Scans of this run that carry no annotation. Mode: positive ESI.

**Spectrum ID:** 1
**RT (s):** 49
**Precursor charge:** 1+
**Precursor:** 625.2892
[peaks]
121.0499;1.00
386.2072;0.23
444.9683;0.40

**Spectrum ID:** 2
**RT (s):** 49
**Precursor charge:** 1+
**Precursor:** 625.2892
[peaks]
624.9412;0.05
625.2830;1.00
625.3388;0.13
625.3895;0.18
625.5241;0.05

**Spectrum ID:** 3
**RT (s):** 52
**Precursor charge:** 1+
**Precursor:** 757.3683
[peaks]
243.1727;0.19
592.8586;0.18
697.9376;0.05
757.3618;1.00

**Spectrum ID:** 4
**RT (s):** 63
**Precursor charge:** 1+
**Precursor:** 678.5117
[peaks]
185.0909;0.70
209.1659;0.29
335.2431;1.00
661.4966;0.64

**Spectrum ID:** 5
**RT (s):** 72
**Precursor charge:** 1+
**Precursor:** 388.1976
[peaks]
98.9761;0.13
182.9964;0.38
183.0692;0.04
187.0761;0.03
283.1248;0.18
327.1110;1.00

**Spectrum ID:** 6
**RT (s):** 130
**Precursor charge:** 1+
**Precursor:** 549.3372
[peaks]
91.0549;0.03
253.1972;0.14
381.3091;0.08
399.3233;0.33
417.3347;1.00

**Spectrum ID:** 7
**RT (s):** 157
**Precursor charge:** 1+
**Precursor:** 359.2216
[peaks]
71.0475;0.35
82.0740;0.24
95.0790;0.62
115.0767;1.00
119.0844;0.11
133.0997;0.13
139.1387;0.27
145.1007;0.62
152.1512;0.10
161.0958;0.79
167.1716;0.34
196.1220;0.11
205.1863;0.13
206.1976;0.15
211.1451;0.21
245.1509;0.53
245.2205;0.24
259.1680;0.37
284.2456;0.18
341.2760;0.25

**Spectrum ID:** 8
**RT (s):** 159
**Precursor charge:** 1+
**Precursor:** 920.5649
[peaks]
133.0800;0.12
508.9712;0.16
509.2311;0.34
903.5251;0.12
920.5567;1.00

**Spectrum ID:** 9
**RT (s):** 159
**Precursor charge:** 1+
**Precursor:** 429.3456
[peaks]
81.0703;0.03
84.0879;0.03
137.1306;0.02
139.1417;0.02
144.0940;0.03
149.1306;0.03
155.1049;0.02
163.1467;0.03
177.1564;0.03
178.1649;0.02
200.1549;0.03
203.1743;0.03
205.1201;0.02
205.1863;0.06
217.1891;0.07
219.2033;0.02
223.1976;0.02
227.1411;0.03
231.2056;0.02
235.1710;0.02
235.1993;0.02
237.1642;0.02
238.1613;0.02
245.1546;0.04
245.2233;0.02
259.1677;0.02
261.1830;0.03
273.1850;0.02
275.1945;0.03
313.2129;0.02
323.2670;0.04
341.2781;0.05
358.2823;0.22
359.2883;1.00
376.2927;0.02
377.2983;0.19

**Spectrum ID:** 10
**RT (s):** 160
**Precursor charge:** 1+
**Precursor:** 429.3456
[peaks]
121.1000;0.01
139.1389;0.02
147.1148;0.01
163.1417;0.02
182.1234;0.01
196.1462;0.01
205.1230;0.02
219.2001;0.02
228.1447;0.02
231.2086;0.03
235.1983;0.01
239.1559;0.01
245.1526;0.02
259.1687;0.02
272.1743;0.01
316.2350;0.01
323.2672;0.04
335.2218;0.01
340.2720;0.03
341.2792;0.04
358.2819;0.24
359.2879;1.00
359.9562;0.01
376.2901;0.05
377.2986;0.73
395.3125;0.01

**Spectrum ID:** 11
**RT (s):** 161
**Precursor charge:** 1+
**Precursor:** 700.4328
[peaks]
89.0597;0.28
133.0837;0.06
199.1337;0.16
207.0635;0.17
225.1472;0.07
235.1306;0.09
309.1888;0.05
313.1798;0.13
377.2343;0.07
488.3173;0.05
683.3962;0.13
700.4252;1.00

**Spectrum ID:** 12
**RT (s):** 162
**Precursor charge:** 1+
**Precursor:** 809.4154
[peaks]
86.0951;0.27
101.0570;0.13
610.3636;0.32
711.1091;0.15
809.4070;1.00

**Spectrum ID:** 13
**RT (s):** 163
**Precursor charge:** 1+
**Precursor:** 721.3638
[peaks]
131.0827;0.10
199.1638;0.01
376.1509;0.03
673.3060;0.05
687.4741;0.05
721.3619;1.00

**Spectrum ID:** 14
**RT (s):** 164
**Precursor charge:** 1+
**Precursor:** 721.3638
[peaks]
207.1690;0.03
225.1445;0.08
437.1847;0.12
613.2850;0.04
621.2021;0.05
636.9293;0.17
676.3771;0.06
721.3558;1.00

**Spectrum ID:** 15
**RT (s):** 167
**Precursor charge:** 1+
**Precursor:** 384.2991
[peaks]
87.0426;0.25
103.0750;1.00
384.2953;0.07

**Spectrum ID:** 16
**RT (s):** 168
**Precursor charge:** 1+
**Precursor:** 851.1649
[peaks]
294.2405;0.11
507.3258;0.04
563.3230;0.08
571.0871;0.04
668.3655;0.04
851.1594;1.00

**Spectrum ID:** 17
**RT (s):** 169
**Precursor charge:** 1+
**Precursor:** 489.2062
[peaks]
134.0894;0.14
140.1159;0.19
408.2014;0.09
453.2529;0.05
489.1991;1.00

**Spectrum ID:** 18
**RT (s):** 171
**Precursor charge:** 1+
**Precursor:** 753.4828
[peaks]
87.0436;0.09
298.1906;0.05
304.2328;0.10
414.8680;0.18
621.1545;0.08
672.3879;0.23
736.4628;0.09
753.4785;1.00

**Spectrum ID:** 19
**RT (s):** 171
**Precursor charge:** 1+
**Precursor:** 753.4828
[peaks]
87.0458;0.06
221.1311;0.14
437.1970;0.08
571.3179;0.13
585.2880;0.10
693.2667;0.04
753.4759;1.00

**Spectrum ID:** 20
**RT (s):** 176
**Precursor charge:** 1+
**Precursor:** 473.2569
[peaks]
155.1039;0.11
183.1395;0.10
230.2495;0.13
241.1374;0.04
315.1369;0.03
316.1741;0.04
352.1353;0.08
375.0779;0.07
473.2503;1.00

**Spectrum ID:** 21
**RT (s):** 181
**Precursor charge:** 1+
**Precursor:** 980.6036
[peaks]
73.0650;0.04
139.9157;0.08
149.0938;0.04
221.1345;0.07
249.1279;0.07
267.1358;0.07
383.2187;0.04
748.4791;0.04
773.2538;0.03
799.2586;0.04
833.7388;0.02
859.4918;0.02
963.5641;0.12
980.5930;1.00

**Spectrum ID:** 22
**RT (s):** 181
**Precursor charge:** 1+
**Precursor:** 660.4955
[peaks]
71.0835;0.14
89.0593;0.10
113.0592;0.15
133.0853;0.17
161.1202;0.07
178.1148;0.04
257.2439;0.09
279.1795;0.11
309.1910;0.07
335.1650;0.04
357.2358;0.07
391.2251;0.04
441.2684;0.01
503.3052;0.04
530.3893;0.05
643.4567;0.36
660.4914;1.00

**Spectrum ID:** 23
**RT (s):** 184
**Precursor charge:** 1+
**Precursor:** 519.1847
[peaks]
89.0597;0.17
106.1121;0.20
324.0744;0.02
519.1782;1.00

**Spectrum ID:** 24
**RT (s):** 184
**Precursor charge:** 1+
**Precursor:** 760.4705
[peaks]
87.0417;0.12
89.0596;1.00
105.0685;0.42
133.0856;0.34
147.0795;0.07
225.1303;0.29
226.1293;0.12
235.1287;0.11
247.1278;0.08
267.1735;0.10
269.1507;0.16
277.1594;0.08
310.2752;0.06
313.1764;0.24
315.1777;0.14
330.1910;0.09
353.2131;0.05
357.2084;0.11
373.2116;0.15
401.2325;0.10
445.2514;0.08
505.2883;0.14
535.3133;0.16
639.3745;0.37
679.4559;0.06
743.4296;0.38

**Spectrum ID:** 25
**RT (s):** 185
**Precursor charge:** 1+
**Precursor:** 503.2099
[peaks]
84.0896;0.12
89.0614;0.32
130.1608;0.04
133.0838;0.05
161.1318;0.33
195.1211;0.10
221.1415;0.19
229.1398;0.10
262.9818;0.05
407.3403;0.09
489.4125;0.05
503.2049;1.00

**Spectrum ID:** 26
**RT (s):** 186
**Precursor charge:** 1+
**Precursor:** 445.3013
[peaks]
119.0869;1.00
297.1218;0.42
333.0996;0.46
347.3135;0.24
363.9665;0.42
411.3134;0.42

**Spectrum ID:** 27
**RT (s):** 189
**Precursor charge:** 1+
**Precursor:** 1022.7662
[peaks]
117.0919;0.07
175.1344;0.11
349.2596;0.09
523.3779;0.05
733.7955;0.06
1005.7238;0.07
1006.7460;0.04
1022.7560;1.00

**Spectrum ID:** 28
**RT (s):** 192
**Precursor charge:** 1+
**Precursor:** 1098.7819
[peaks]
89.0593;0.13
133.0846;0.04
227.2345;0.05
1082.7363;0.04
1098.7706;1.00

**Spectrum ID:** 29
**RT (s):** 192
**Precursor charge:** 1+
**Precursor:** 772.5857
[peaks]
60.0527;0.30
99.0778;0.07
157.1234;0.32
177.0929;0.22
215.1649;0.11
232.1302;0.10
341.1020;0.14
402.1578;0.04
579.3918;0.13
635.8950;0.27
737.4883;0.07
753.1422;0.14
755.5554;0.12
772.5751;1.00

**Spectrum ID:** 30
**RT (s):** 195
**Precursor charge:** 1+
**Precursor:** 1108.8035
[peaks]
87.0435;1.00
104.1046;0.03
117.0901;0.04
145.0840;0.07
175.1318;0.11
203.1247;0.01
261.1691;0.07
516.3164;0.03
609.3033;0.02
851.4773;0.03
1091.7542;0.06
1108.7903;0.26

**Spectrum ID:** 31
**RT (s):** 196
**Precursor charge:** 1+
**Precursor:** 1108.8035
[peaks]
87.0447;0.18
104.1083;0.03
115.0787;0.01
203.1249;0.03
327.1830;0.03
606.2878;0.03
1015.8327;0.02
1091.5879;0.01
1092.7615;0.05
1108.7904;1.00

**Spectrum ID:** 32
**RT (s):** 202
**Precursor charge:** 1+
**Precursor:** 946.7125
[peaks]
117.0916;0.12
157.1250;0.08
347.2847;0.03
620.4307;0.04
739.4073;0.03
938.5583;0.04
946.7014;1.00

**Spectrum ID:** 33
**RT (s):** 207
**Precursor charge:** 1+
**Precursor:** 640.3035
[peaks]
104.1046;0.28
257.2451;0.12
324.2126;0.24
339.1748;0.25
477.1814;0.26
478.1891;0.03
542.3212;0.60
558.2954;1.00

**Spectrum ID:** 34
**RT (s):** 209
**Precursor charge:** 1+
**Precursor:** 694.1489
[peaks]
115.9011;0.08
184.1970;0.12
222.1507;0.05
233.1744;0.14
307.2641;0.39
405.2794;0.13
506.0578;0.08
676.4105;0.17
694.1396;1.00

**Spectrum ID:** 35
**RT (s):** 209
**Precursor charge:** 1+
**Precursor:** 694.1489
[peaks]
89.0581;0.69
266.1854;0.27
348.1877;0.35
375.2018;0.10
390.2914;1.00
432.2763;0.48
530.2990;0.81
601.1089;0.23
612.3016;0.43
663.4481;0.34
677.4535;0.14

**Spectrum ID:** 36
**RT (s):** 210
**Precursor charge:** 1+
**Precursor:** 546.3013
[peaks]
86.0948;0.19
98.9844;0.02
104.1063;1.00
124.9986;0.02
162.9567;0.05
171.9744;0.03
184.0728;0.83
185.0726;0.05
359.2087;0.01
378.2159;0.01
469.2730;0.01
487.2203;0.15
488.2219;0.03
528.3405;0.03
529.3536;0.02

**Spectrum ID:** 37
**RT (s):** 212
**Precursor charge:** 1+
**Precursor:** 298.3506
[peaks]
74.0974;0.13
81.0663;0.03
250.9903;0.09
266.0228;0.18
281.0492;0.05
281.0767;0.03
282.0528;0.23
283.0437;0.04
298.3474;1.00

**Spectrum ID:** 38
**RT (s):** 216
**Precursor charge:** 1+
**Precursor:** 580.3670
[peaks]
85.0986;0.10
86.0929;0.09
117.0920;0.14
131.0668;0.04
184.0716;0.31
563.3503;0.02
580.3589;1.00

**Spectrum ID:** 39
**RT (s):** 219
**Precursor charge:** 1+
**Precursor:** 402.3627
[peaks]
72.0800;0.19
95.0848;0.07
283.2636;1.00
321.1855;0.04

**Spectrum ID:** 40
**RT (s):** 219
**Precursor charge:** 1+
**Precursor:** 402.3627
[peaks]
95.0848;0.66
225.8936;0.32
283.2589;1.00
284.2682;0.29
321.1792;0.20
367.3322;0.21

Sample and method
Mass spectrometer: 6560 Q-TOF LC/MS
Study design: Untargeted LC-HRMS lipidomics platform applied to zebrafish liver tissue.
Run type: pooled QC
Project: Lipidomics of zebrafish liver tissues
